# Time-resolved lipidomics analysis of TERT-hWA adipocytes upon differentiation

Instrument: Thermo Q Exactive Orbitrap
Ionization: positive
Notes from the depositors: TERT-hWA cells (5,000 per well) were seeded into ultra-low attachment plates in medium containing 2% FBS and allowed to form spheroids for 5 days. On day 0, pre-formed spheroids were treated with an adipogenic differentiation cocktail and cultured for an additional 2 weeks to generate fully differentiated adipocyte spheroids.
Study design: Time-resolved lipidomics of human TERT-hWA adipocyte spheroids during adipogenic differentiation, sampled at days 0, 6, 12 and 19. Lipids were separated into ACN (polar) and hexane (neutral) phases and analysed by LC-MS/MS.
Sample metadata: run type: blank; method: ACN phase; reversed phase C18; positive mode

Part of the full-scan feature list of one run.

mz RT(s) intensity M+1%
379.2526 1955 7.2e4 -
283.9732 1955 6.0e4 -
269.0747 1955 6.0e4 -
261.1312 1958 1.3e5 -
284.3314 1958 1.2e5 -
881.3250 1958 1.1e5 -
481.8733 1958 1.1e5 -
259.1528 1958 1.0e5 -
549.8604 1958 9.9e4 -
270.9780 1958 9.9e4 -
949.3128 1958 9.2e4 -
915.3188 1958 9.1e4 -
332.9160 1958 9.1e4 -
1017.3003 1958 9.0e4 -
331.2107 1958 8.9e4 -
895.8265 1958 8.4e4 -
429.3196 1958 7.3e4 -
305.1580 1958 6.0e4 -
705.8422 1961 1.3e5 -
912.7823 1961 1.2e5 -
982.8032 1961 1.2e5 -
1045.7781 1961 1.2e5 -
990.7898 1961 1.2e5 64
264.9287 1961 1.2e5 -
980.7691 1961 1.1e5 -
977.7911 1961 1.0e5 -
1058.7769 1961 1.0e5 -
1084.7839 1961 9.4e4 -
400.9035 1961 9.1e4 -
468.8915 1961 9.0e4 -
1048.7562 1961 8.8e4 -
536.8789 1961 7.5e4 -
399.1784 1961 7.1e4 -
842.3197 1961 6.5e4 -
1186.7671 1961 6.3e4 -
315.0845 1963 6.9e4 -
849.8036 1963 6.1e4 -
985.7794 1963 4.7e4 -
1184.7317 1963 4.5e4 -
1019.7725 1963 4.0e4 -
